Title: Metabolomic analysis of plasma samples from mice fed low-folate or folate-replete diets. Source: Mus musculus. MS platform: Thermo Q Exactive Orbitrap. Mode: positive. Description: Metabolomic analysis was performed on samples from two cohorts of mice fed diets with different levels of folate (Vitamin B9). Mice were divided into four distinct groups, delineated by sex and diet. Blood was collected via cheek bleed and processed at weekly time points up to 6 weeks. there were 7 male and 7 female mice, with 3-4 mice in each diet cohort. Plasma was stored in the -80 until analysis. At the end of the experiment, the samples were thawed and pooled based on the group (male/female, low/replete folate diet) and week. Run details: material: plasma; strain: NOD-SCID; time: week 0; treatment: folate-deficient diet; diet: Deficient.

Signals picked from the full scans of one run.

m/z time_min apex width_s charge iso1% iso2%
149.023 0.52 1.6e6 24 - - -
146.980 0.63 2.2e6 33 - - -
171.113 0.75 2.5e6 41 - - -
146.980 0.85 2.2e6 18 - - -
149.023 1.09 1.6e6 23 - - -
171.113 1.35 2.6e6 33 - - -
146.980 1.35 2.5e6 33 - - -
124.087 1.48 3.2e6 10 - - -
84.284 1.54 4.0e6 6 - - -
627.533 1.54 2.8e6 9 1 44 13
904.589 1.54 2.0e6 9 1 57 25
885.366 1.56 3.7e6 9 1 48 18
902.393 1.56 3.2e6 9 1 65 17
84.395 1.56 3.0e6 6 - - -
87.399 1.57 2.7e6 6 - - -
832.584 1.61 5.8e6 16 1 48 -
338.341 1.61 3.1e6 15 1 27 -
758.567 1.63 2.4e8 18 1 46 23
782.567 1.63 7.3e7 16 1 48 -
806.567 1.63 7.0e7 15 1 48 -
784.582 1.63 4.9e7 17 1 47 -
780.551 1.63 1.4e7 15 1 48 -
86.951 1.63 3.5e6 15 - - -
89.618 1.63 3.4e6 15 - - -
804.551 1.63 2.2e6 14 1 45 -
87.175 1.63 2.1e6 14 - - -
830.569 1.63 2.0e6 14 1 55 -
744.553 1.63 1.9e6 16 1 47 -
87.063 1.63 1.6e6 16 - - -
834.599 1.65 2.4e7 18 1 55 20
84.284 1.65 1.2e7 9 - - -
756.551 1.65 6.3e6 15 1 52 -
84.396 1.65 5.3e6 15 - - -
810.599 1.67 3.1e7 20 1 50 -
703.573 1.67 5.0e6 20 1 49 15
361.269 1.67 3.3e6 13 1 19 -
768.587 1.67 1.6e6 17 1 51 -
87.399 1.69 5.6e6 18 - - -
486.379 1.69 3.4e6 17 1 35 -
87.511 1.69 2.7e6 23 - - -
125.000 1.69 2.6e6 30 - - -
734.568 1.69 2.5e6 24 1 47 -
732.552 1.69 2.4e6 18 - - -
84.508 1.69 1.7e6 16 - - -
502.374 1.69 1.6e6 15 - - -
786.598 1.71 1.2e8 24 1 48 16
282.279 1.71 8.6e7 15 1 19 -
393.285 1.71 3.1e7 17 1 23 4
376.259 1.71 2.2e7 15 1 25 4
184.073 1.71 1.4e7 33 - - -
468.368 1.71 8.9e6 15 1 26 -
454.352 1.71 6.5e6 15 1 26 -
772.583 1.71 5.0e6 20 1 51 -
563.550 1.71 3.1e6 13 1 37 -
310.310 1.71 2.8e6 14 - - -
308.294 1.71 1.8e6 14 - - -
265.252 1.71 1.8e6 14 - - -
466.352 1.71 1.6e6 18 - - -
561.535 1.71 1.6e6 13 - - -
415.211 1.71 1.6e6 16 - - -
467.384 1.71 1.5e6 15 - - -
84.284 1.73 1.1e7 13 - - -
472.363 1.73 2.6e6 14 1 28 -
149.023 1.73 2.1e6 46 - - -
453.368 1.73 1.7e6 18 - - -
303.231 1.73 1.6e6 13 - - -
388.269 1.73 1.6e6 11 - - -
334.250 1.75 3.5e6 17 1 21 24
484.363 1.75 2.1e6 17 1 31 -
280.263 1.77 1.8e8 17 1 19 2
256.263 1.77 3.9e6 17 1 18 -
239.164 1.77 3.6e6 10 - - -
440.336 1.77 3.2e6 15 1 30 -
268.263 1.77 2.8e6 17 1 19 -
375.248 1.77 1.5e6 15 - - -
263.237 1.78 2.1e7 17 1 21 2
245.226 1.78 5.4e6 18 1 26 -
482.346 1.78 1.6e6 16 - - -
548.372 1.78 1.6e6 22 - - -
344.243 1.80 2.2e7 11 1 20 -
254.248 1.80 1.1e7 20 1 22 -
266.248 1.80 4.4e6 17 - - -
295.226 1.80 4.2e6 21 1 23 -
261.221 1.80 3.8e6 21 1 23 -
297.242 1.80 3.0e6 18 1 28 -
299.258 1.80 2.4e6 16 - - -
296.258 1.82 7.1e7 20 1 19 2
298.274 1.82 4.2e7 18 1 20 -
294.242 1.82 2.9e7 21 1 20 -
568.339 1.82 2.7e7 22 1 36 7
278.248 1.82 2.0e7 21 1 22 6
314.268 1.82 1.7e7 18 1 20 -
276.232 1.82 5.6e6 23 1 24 -
280.136 1.82 4.4e6 15 - - -
242.211 1.82 3.7e6 21 - - -
547.359 1.82 3.4e6 22 - - -
281.247 1.82 3.3e6 17 1 23 -
322.201 1.82 2.6e6 20 1 22 -
284.222 1.82 2.6e6 17 1 18 -
350.245 1.82 2.1e6 20 - - -
